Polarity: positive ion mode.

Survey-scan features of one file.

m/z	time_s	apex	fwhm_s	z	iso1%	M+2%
304.264	640	4.7e1	9	-	-	-
158.965	640	4.0e1	8	-	-	-
621.269	641	9.5e1	7	-	-	-
137.966	642	5.0e1	54	-	-	-
623.276	642	4.3e1	3	-	-	-
100.959	643	4.6e1	48	-	-	-
113.965	643	4.4e1	18	-	-	-
140.989	645	1.4e2	5	-	-	-
142.990	645	4.5e1	5	-	-	-
178.992	646	3.8e1	18	-	-	-
243.885	647	8.5e1	39	-	-	-
186.981	649	7.3e1	101	-	-	-
408.266	649	3.7e1	6	-	-	-
111.520	650	8.7e1	2	-	-	-
147.935	650	1.0e2	19	-	-	-
133.977	650	6.2e1	22	-	-	-
101.010	651	9.4e1	518	-	-	-
141.986	651	4.5e1	20	-	-	-
114.959	651	3.7e1	25	-	-	-
142.989	651	4.3e1	4	-	-	-
519.332	653	9.4e1	3	-	-	-
479.296	654	5.6e1	5	-	-	-
142.993	656	4.3e1	6	-	-	-
256.303	656	3.9e1	8	-	-	-
521.347	658	6.9e1	8	-	-	-
140.991	659	1.1e2	6	-	-	-
140.951	659	4.6e1	10	-	-	-
912.374	659	3.9e1	17	-	-	-
154.968	659	5.9e1	44	-	-	-
521.342	660	7.6e1	4	1	27	-
479.291	660	4.7e1	3	-	-	-
407.257	661	4.3e1	17	-	-	-
458.181	661	4.2e1	10	-	-	-
125.967	661	4.0e1	48	-	-	-
673.301	662	8.7e1	30	-	-	-
672.313	663	9.9e1	21	-	-	-
705.301	665	5.4e1	13	1	40	-
140.994	667	9.4e1	12	-	-	-
408.271	667	4.2e1	4	-	-	-
674.304	669	3.8e1	5	-	-	-
133.976	669	6.0e1	26	-	-	-
142.990	669	4.1e1	12	-	-	-
458.185	669	3.7e1	5	-	-	-
479.293	670	5.1e1	5	1	27	-
141.984	673	4.9e1	9	-	-	-
407.259	675	4.4e1	9	-	-	-
112.517	675	3.7e1	6	-	-	-
521.344	676	1.4e2	21	-	-	-
339.291	676	4.1e1	4	-	-	-
408.268	677	4.7e1	8	-	-	-
689.316	677	3.9e1	6	-	-	-
479.303	679	6.2e1	9	-	-	-
140.952	679	5.2e1	27	-	-	-
140.996	680	7.5e1	4	-	-	-
245.882	680	4.8e1	34	-	-	-
100.012	681	1.4e2	528	-	-	-
154.968	682	5.3e1	58	-	-	-
140.993	683	9.9e1	14	-	-	-
673.308	683	5.9e1	6	-	-	-
672.313	687	7.1e1	11	-	-	-
141.984	688	3.8e1	6	-	-	-
407.258	688	4.6e1	19	-	-	-
142.991	689	4.7e1	52	-	-	-
142.994	690	3.7e1	4	-	-	-
653.262	691	3.9e1	29	-	-	-
100.961	693	4.3e1	4	-	-	-
339.291	694	4.0e1	19	-	-	-
478.302	696	9.2e1	13	-	-	-
117.960	698	1.2e2	5	-	-	-
101.966	699	7.6e1	156	-	-	-
140.991	700	1.2e2	16	-	-	-
149.935	700	7.9e1	4	-	-	-
221.117	701	4.1e1	28	-	-	-
100.961	702	4.3e1	9	-	-	-
243.883	703	9.6e1	9	-	-	-
133.976	703	5.7e1	58	-	-	-
111.520	704	5.4e1	18	-	-	-
478.313	704	4.2e1	7	-	-	-
571.477	705	5.6e1	19	-	-	-
114.959	705	4.0e1	23	-	-	-
112.517	706	3.7e1	10	-	-	-
245.881	707	5.1e1	24	-	-	-
154.967	707	4.6e1	5	-	-	-
141.986	709	4.0e1	8	-	-	-
397.385	709	9.1e1	6	-	-	-
182.961	712	9.0e1	5	-	-	-
455.295	714	6.4e1	11	-	-	-
277.180	714	1.3e2	14	1	22	-
203.108	714	4.4e1	9	-	-	-
276.627	714	4.3e1	13	-	-	-
100.959	716	4.6e1	24	-	-	-
177.055	717	5.8e1	54	-	-	-
140.990	717	1.0e2	5	-	-	-
455.298	718	5.6e1	21	-	-	-
140.953	718	4.8e1	36	-	-	-
243.885	719	1.1e2	44	-	-	-
397.380	719	7.5e1	14	-	-	-
139.989	721	7.9e1	149	-	-	-
571.482	721	5.4e1	8	-	-	-
113.016	722	4.6e1	2	-	-	-
